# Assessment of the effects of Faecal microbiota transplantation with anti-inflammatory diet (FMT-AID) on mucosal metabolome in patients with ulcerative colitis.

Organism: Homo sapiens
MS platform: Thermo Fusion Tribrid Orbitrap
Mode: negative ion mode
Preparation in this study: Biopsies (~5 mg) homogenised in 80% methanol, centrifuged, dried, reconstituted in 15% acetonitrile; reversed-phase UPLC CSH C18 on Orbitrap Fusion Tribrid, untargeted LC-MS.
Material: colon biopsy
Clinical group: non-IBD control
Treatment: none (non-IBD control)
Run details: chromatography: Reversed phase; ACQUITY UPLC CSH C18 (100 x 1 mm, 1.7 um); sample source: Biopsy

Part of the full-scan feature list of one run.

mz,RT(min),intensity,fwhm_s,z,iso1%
178.942,0.94,2.7e4,7,-,-
356.990,0.94,2.5e4,21,-,-
231.863,0.94,2.4e4,9,-,-
192.967,0.94,2.3e4,16,-,-
180.956,0.94,2.1e4,16,-,-
287.822,0.94,2.0e4,7,-,-
190.952,0.94,2.0e4,16,-,-
146.962,0.94,1.8e4,25,-,-
194.916,0.94,1.7e4,14,-,-
436.966,0.94,1.5e4,9,-,-
138.890,0.94,1.4e4,19,-,-
261.805,0.96,5.4e4,32,-,-
305.814,0.96,2.6e4,16,-,-
459.068,0.96,1.3e4,21,-,-
286.843,0.96,1.1e4,16,-,-
159.011,0.99,8.8e4,7,-,-
214.996,0.99,7.2e4,7,-,-
363.034,0.99,6.3e4,7,-,-
232.940,0.99,5.6e4,7,-,-
236.978,0.99,5.0e4,5,-,-
701.192,0.99,4.6e4,11,-,-
192.970,0.99,4.1e4,12,-,-
334.955,0.99,3.7e4,7,-,-
80.976,0.99,3.6e4,18,-,-
223.900,0.99,2.9e4,11,-,-
321.023,0.99,2.1e4,9,-,-
206.938,0.99,1.9e4,30,-,-
259.031,0.99,1.5e4,12,-,-
261.874,0.99,1.5e4,11,-,-
282.916,0.99,1.3e4,25,-,-
304.115,1.02,5.3e4,9,-,-
293.856,1.02,4.9e4,12,-,-
244.023,1.02,4.4e4,5,-,-
295.853,1.02,4.4e4,14,-,-
301.053,1.02,2.0e4,34,-,-
237.003,1.02,1.3e4,9,-,-
382.031,1.02,1.2e4,11,-,-
125.001,1.05,9.0e4,19,-,-
114.024,1.05,5.1e4,23,-,-
148.044,1.05,4.9e4,5,-,-
448.086,1.05,4.7e4,5,-,-
126.998,1.05,4.0e4,7,-,-
386.086,1.05,3.7e4,5,-,-
116.072,1.05,3.3e4,11,-,-
517.999,1.05,3.1e4,11,-,-
211.001,1.05,2.6e4,18,-,-
80.966,1.05,2.5e4,16,-,-
281.020,1.05,2.2e4,26,-,-
198.025,1.05,1.8e4,35,-,-
279.004,1.05,1.8e4,21,-,-
160.030,1.08,2.4e4,21,-,-
377.084,1.11,6.8e4,9,-,-
385.070,1.11,6.0e4,7,-,-
439.016,1.11,3.7e4,7,-,-
453.100,1.11,2.8e4,11,-,-
435.090,1.11,1.9e4,11,-,-
245.810,1.14,7.6e4,33,-,-
200.934,1.14,7.2e4,35,-,-
316.981,1.14,3.6e4,55,-,-
154.869,1.14,2.5e4,37,-,-
503.093,1.14,2.4e4,11,-,-
80.917,1.14,2.3e4,39,-,-
413.061,1.14,2.0e4,9,-,-
136.918,1.14,1.7e4,48,-,-
280.036,1.14,1.6e4,9,-,-
156.866,1.14,1.4e4,28,-,-
273.824,1.14,1.2e4,11,-,-
188.866,1.14,1.0e4,34,-,-
201.042,1.14,9.6e3,23,-,-
288.950,1.14,8.5e3,9,-,-
443.108,1.17,2.9e4,12,-,-
360.998,1.17,2.8e4,12,-,-
355.055,1.17,2.4e4,11,-,-
164.839,1.17,2.0e4,25,-,-
398.998,1.17,2.0e4,9,-,-
239.821,1.17,1.9e4,25,-,-
279.048,1.17,1.8e4,7,-,-
367.927,1.17,1.4e4,9,-,-
318.978,1.17,1.2e4,37,-,-
177.019,1.17,1.2e4,27,-,-
441.092,1.17,1.1e4,7,-,-
369.924,1.17,1.1e4,9,-,-
151.874,1.17,1.0e4,21,-,-
132.868,1.17,9.9e3,21,-,-
176.023,1.17,8.0e3,14,-,-
105.019,1.20,6.6e4,7,-,-
306.058,1.20,3.0e4,12,-,-
241.758,1.20,2.1e4,42,-,-
80.967,1.20,1.4e4,16,-,-
239.760,1.20,1.3e4,30,-,-
320.893,1.20,1.1e4,28,-,-
138.933,1.23,7.6e4,21,-,-
217.883,1.23,4.5e4,25,-,-
78.919,1.23,2.2e4,46,-,-
251.863,1.23,2.0e4,18,-,-
192.988,1.23,1.2e4,12,-,-
184.939,1.23,1.1e4,12,-,-
359.880,1.23,1.1e4,30,-,-
88.932,1.23,1.1e4,12,-,-
226.949,1.23,1.0e4,12,-,-
171.896,1.23,1.0e4,27,-,-
258.892,1.23,1.0e4,12,-,-
144.030,1.23,9.7e3,12,-,-
200.922,1.23,8.8e3,18,-,-
132.012,1.23,7.5e3,7,-,-
208.954,1.26,6.4e4,30,-,-
125.873,1.26,6.3e4,66,-,-
195.806,1.26,2.4e4,21,-,-
140.930,1.26,2.4e4,28,-,-
256.997,1.26,1.9e4,27,-,-
243.755,1.26,1.7e4,27,-,-
318.997,1.26,1.6e4,28,-,-
168.944,1.26,1.2e4,14,-,-
361.877,1.26,1.0e4,30,-,-
150.887,1.26,8.3e3,11,-,-
89.034,1.29,4.6e4,7,-,-
157.863,1.29,4.5e4,37,-,-
195.815,1.29,2.9e4,18,-,-
211.894,1.29,2.8e4,16,-,-
162.842,1.29,2.7e4,21,-,-
159.860,1.29,2.2e4,39,-,-
210.951,1.29,2.2e4,28,-,-
249.866,1.29,2.0e4,23,-,-
169.899,1.29,1.9e4,20,-,-
179.842,1.29,1.8e4,19,-,-
200.904,1.29,1.5e4,14,-,-
198.925,1.29,1.4e4,23,-,-
89.116,1.29,9.7e3,9,-,-
152.884,1.29,9.1e3,11,-,-
118.051,1.29,8.3e3,43,-,-
94.990,1.29,7.8e3,18,-,-
148.980,1.32,4.9e4,30,-,-
127.870,1.32,4.1e4,66,-,-
197.812,1.32,3.6e4,46,-,-
197.839,1.32,2.4e4,11,-,-
91.013,1.32,2.0e4,35,-,-
208.867,1.32,1.6e4,39,-,-
366.058,1.32,1.6e4,12,-,-
199.837,1.32,1.2e4,34,-,-
166.835,1.32,1.1e4,12,-,-
297.733,1.32,1.0e4,14,-,-
170.871,1.32,8.6e3,16,-,-
214.884,1.35,1.9e4,32,-,-
199.811,1.35,1.8e4,46,-,-
122.894,1.35,1.6e4,50,-,-
248.978,1.35,1.2e4,30,-,-
133.031,1.35,1.2e4,11,-,-
318.704,1.35,1.0e4,16,-,-
156.967,1.35,7.2e3,11,-,-
297.919,1.35,7.0e3,12,-,-
289.018,1.38,1.2e4,7,-,-
314.710,1.38,8.8e3,12,-,-
212.887,1.41,2.4e4,35,-,-
254.902,1.41,1.1e4,11,-,-
161.914,1.41,1.1e4,9,-,-
288.987,1.41,1.0e4,23,-,-
225.829,1.41,1.0e4,16,-,-
238.025,1.41,9.5e3,7,-,-
189.871,1.41,8.5e3,7,-,-
276.884,1.41,8.1e3,11,-,-
180.067,1.44,2.3e4,20,-,-
300.026,1.44,1.8e4,12,-,-
316.707,1.44,1.4e4,23,-,-
296.979,1.44,1.2e4,16,-,-
310.979,1.44,8.5e3,20,-,-
216.919,1.47,3.5e4,30,-,-
231.863,1.47,2.9e4,23,-,-
96.971,1.47,2.8e4,20,-,-
274.887,1.47,2.6e4,32,-,-
278.899,1.47,1.5e4,12,-,-
381.812,1.47,1.5e4,11,-,-
412.883,1.47,1.4e4,9,-,-
233.860,1.47,1.1e4,18,-,-
312.026,1.47,9.2e3,12,-,-
198.888,1.47,9.1e3,39,-,-
341.794,1.47,8.7e3,23,-,-
277.887,1.47,8.4e3,12,-,-
232.000,1.47,7.4e3,12,-,-
259.030,1.47,6.4e3,11,-,-
164.957,1.50,8.4e4,21,-,-
216.899,1.50,3.2e4,51,-,-
241.892,1.50,2.6e4,21,-,-
96.971,1.50,2.2e4,14,-,-
226.928,1.50,2.2e4,21,-,-
181.947,1.50,1.8e4,21,-,-
260.925,1.50,1.6e4,30,-,-
314.897,1.50,1.3e4,32,-,-
96.981,1.50,1.3e4,16,-,-
283.835,1.50,1.2e4,25,-,-
387.010,1.50,9.3e3,11,-,-
186.866,1.50,8.7e3,12,-,-
476.959,1.50,6.7e3,12,-,-
420.022,1.52,3.6e4,14,-,-
231.968,1.52,3.4e4,9,-,-
239.913,1.52,3.3e4,11,-,-
275.890,1.52,2.9e4,30,-,-
270.954,1.52,2.3e4,12,-,-
208.974,1.52,1.9e4,11,-,-
96.972,1.52,1.3e4,14,-,-
613.141,1.52,1.2e4,28,-,-
330.871,1.52,1.1e4,9,-,-
218.896,1.52,1.0e4,34,-,-
180.921,1.52,9.5e3,18,-,-
330.996,1.52,8.7e3,7,-,-
136.040,1.52,6.5e3,20,-,-
218.982,1.55,6.0e4,12,-,-
223.918,1.55,5.9e4,30,-,-
201.038,1.55,5.7e4,9,-,-
233.947,1.55,5.3e4,11,-,-
166.975,1.55,2.4e4,46,-,-
225.915,1.55,2.0e4,25,-,-
444.033,1.55,1.4e4,12,-,-
273.901,1.55,1.1e4,7,-,-
178.994,1.55,1.1e4,25,-,-
174.002,1.55,1.0e4,9,-,-
233.008,1.55,1.0e4,21,-,-
89.026,1.58,4.2e4,18,-,-
89.015,1.58,2.3e4,27,-,-
276.941,1.58,9.6e3,7,-,-
281.846,1.58,9.6e3,14,-,-
199.001,1.61,4.6e4,46,-,-
179.842,1.61,2.1e4,25,-,-
222.830,1.61,2.0e4,36,-,-
286.971,1.61,1.7e4,44,-,-
126.905,1.61,1.5e4,43,-,-
222.916,1.61,1.0e4,14,-,-
166.051,1.61,8.2e3,18,-,-
154.051,1.61,7.9e3,21,-,-
272.000,1.64,1.9e4,73,-,-
327.010,1.64,1.8e4,16,-,-
277.770,1.64,1.7e4,39,-,-
121.944,1.64,1.0e4,36,-,-
95.025,1.64,7.7e3,25,-,-
294.029,1.67,2.1e4,27,-,-
224.827,1.67,1.8e4,43,-,-
266.947,1.67,1.5e4,9,-,-
146.966,1.67,1.2e4,18,-,-
301.826,1.67,1.1e4,7,-,-
222.811,1.67,9.2e3,9,-,-
299.829,1.67,9.0e3,9,-,-
146.923,1.67,8.7e3,9,-,-
242.176,1.67,7.4e3,23,-,-
227.843,1.67,7.1e3,11,-,-
82.979,1.67,7.0e3,12,-,-
138.933,1.70,6.4e4,21,-,-
148.962,1.70,2.9e4,14,-,-
91.013,1.70,2.7e4,9,-,-
90.995,1.70,2.7e4,9,-,-
211.831,1.70,1.6e4,50,-,-
224.980,1.70,1.5e4,9,-,-
297.000,1.70,1.5e4,16,-,-
188.908,1.70,1.4e4,34,-,-
217.083,1.70,1.2e4,9,-,-
155.010,1.70,8.7e3,67,-,-
264.989,1.70,8.5e3,11,-,-
200.924,1.70,7.8e3,11,-,-
119.947,1.73,3.2e4,39,-,-
200.904,1.73,1.6e4,16,-,-
279.767,1.73,1.5e4,32,-,-
173.540,1.73,1.4e4,32,-,-
210.933,1.73,1.3e4,14,-,-
226.949,1.73,1.1e4,14,-,-
181.917,1.73,1.1e4,28,-,-
184.062,1.73,1.1e4,18,-,-
184.939,1.73,9.7e3,11,-,-
130.944,1.73,8.9e3,20,-,-
173.093,1.73,8.9e3,9,-,-
146.961,1.73,6.7e3,7,-,-
275.018,1.76,7.2e4,87,-,-
197.902,1.76,6.0e4,37,-,-
199.900,1.76,1.7e4,36,-,-
170.871,1.76,1.4e4,36,-,-
137.899,1.76,8.7e3,36,-,-
112.023,1.76,7.4e3,32,-,-
217.120,1.79,2.5e4,14,-,-
189.871,1.79,1.7e4,32,-,-
192.990,1.79,1.7e4,16,-,-
144.870,1.79,1.7e4,20,-,-
203.019,1.79,1.6e4,16,-,-
217.013,1.79,1.3e4,7,-,-
176.884,1.79,1.1e4,28,-,-
290.920,1.79,1.1e4,11,-,-
248.979,1.79,8.8e3,16,-,-
172.871,1.79,7.8e3,21,-,-
201.871,1.79,7.6e3,20,-,-
141.056,1.79,7.6e3,25,-,-
318.705,1.79,7.2e3,9,-,-
157.087,1.79,7.0e3,21,-,-
173.005,1.82,5.6e4,11,-,-
286.925,1.82,3.8e4,11,-,-
227.894,1.82,3.6e4,39,-,-
288.923,1.82,3.6e4,11,-,-
197.804,1.82,3.0e4,18,-,-
136.028,1.82,2.4e4,20,-,-
250.949,1.82,2.4e4,12,-,-
279.908,1.82,2.3e4,20,-,-
187.874,1.82,2.2e4,30,-,-
164.839,1.82,2.2e4,12,-,-
96.922,1.82,2.1e4,25,-,-
264.137,1.82,1.6e4,27,-,-
181.037,1.82,1.6e4,16,-,-
252.946,1.82,1.6e4,14,-,-
146.867,1.82,1.4e4,18,-,-
219.863,1.82,1.4e4,37,-,-
172.842,1.82,1.4e4,9,-,-
92.025,1.82,1.4e4,12,-,-
168.944,1.82,1.1e4,20,-,-
190.875,1.82,9.1e3,12,-,-
128.881,1.82,8.6e3,16,-,-
197.803,1.85,3.7e4,21,-,-
174.887,1.85,3.0e4,32,-,-
90.994,1.85,2.6e4,50,-,-
162.842,1.85,2.2e4,21,-,-
195.781,1.85,1.8e4,21,-,-
199.800,1.85,1.7e4,27,-,-
197.815,1.85,1.6e4,60,-,-
197.840,1.85,1.5e4,7,-,-
195.818,1.85,1.4e4,48,-,-
195.843,1.85,1.2e4,7,-,-
264.074,1.85,1.2e4,7,-,-
199.774,1.85,1.0e4,51,-,-
297.734,1.85,1.0e4,9,-,-
166.835,1.85,9.9e3,12,-,-
210.842,1.85,9.5e3,11,-,-
232.000,1.85,8.6e3,14,-,-
226.012,1.88,2.6e4,16,-,-
152.884,1.88,2.4e4,20,-,-
252.900,1.88,1.6e4,11,-,-
192.023,1.88,1.5e4,32,-,-
210.017,1.88,1.4e4,12,-,-
471.710,1.88,1.2e4,20,-,-
158.893,1.88,9.5e3,28,-,-
128.038,1.88,9.4e3,7,-,-
152.978,1.88,9.2e3,27,-,-
262.765,1.88,8.3e3,7,-,-
170.944,1.88,8.0e3,23,-,-
254.981,1.88,8.0e3,9,-,-
221.825,1.88,7.8e3,12,-,-
161.842,1.88,7.6e3,18,-,-
243.791,1.88,7.4e3,25,-,-
212.857,1.88,6.4e3,16,-,-
439.684,1.91,7.9e4,20,-,-
156.896,1.91,6.4e4,27,-,-
443.678,1.91,5.4e4,18,-,-
164.012,1.91,5.1e4,12,-,-
187.991,1.91,4.4e4,14,-,-
437.688,1.91,3.4e4,18,-,-
179.842,1.91,2.8e4,18,-,-
247.965,1.91,2.7e4,12,-,-
445.676,1.91,2.1e4,18,-,-
166.009,1.91,1.9e4,11,-,-
222.886,1.91,1.8e4,27,-,-
150.887,1.91,1.8e4,21,-,-
257.993,1.91,1.7e4,23,-,-
469.713,1.91,1.6e4,21,-,-
241.793,1.91,1.3e4,32,-,-
247.994,1.91,1.2e4,12,-,-
197.817,1.91,1.1e4,27,-,-
272.958,1.91,9.5e3,9,-,-
172.868,1.91,9.4e3,27,-,-
465.719,1.91,9.1e3,11,-,-
243.953,1.91,8.2e3,7,-,-
129.032,1.91,7.9e3,7,-,-
198.025,1.91,7.5e3,14,-,-
100.004,1.91,6.7e3,18,-,-
290.874,1.94,6.5e4,16,-,-
288.877,1.94,6.1e4,16,-,-
166.924,1.94,5.1e4,36,-,-
160.061,1.94,5.1e4,18,-,-
292.871,1.94,2.1e4,18,-,-
128.032,1.94,1.6e4,11,-,-
467.716,1.94,1.5e4,21,-,-
199.873,1.94,1.5e4,28,-,-
165.844,1.94,1.4e4,27,-,-
156.916,1.94,1.3e4,32,-,-
224.883,1.94,1.2e4,23,-,-
247.985,1.94,1.2e4,12,-,-
128.051,1.94,1.1e4,9,-,-
254.897,1.94,8.4e3,9,-,-
180.860,1.94,8.3e3,18,-,-
236.858,1.94,7.1e3,16,-,-
281.905,1.94,6.8e3,12,-,-
288.120,1.97,5.5e4,14,-,-
161.850,1.97,4.3e4,34,-,-
154.919,1.97,3.9e4,28,-,-
177.845,1.97,3.7e4,36,-,-
91.013,1.97,2.7e4,9,-,-
197.838,1.97,2.2e4,11,-,-
133.051,1.97,1.6e4,18,-,-
290.929,1.97,1.6e4,7,-,-
181.837,1.97,1.5e4,53,-,-
264.981,1.97,1.4e4,16,-,-
199.801,1.97,1.1e4,14,-,-
257.961,1.97,7.9e3,9,-,-
163.847,2.00,3.9e4,39,-,-
203.844,2.00,3.2e4,37,-,-
179.842,2.00,2.8e4,9,-,-
232.915,2.00,2.5e4,37,-,-
292.926,2.00,1.5e4,20,-,-
227.843,2.00,1.2e4,9,-,-
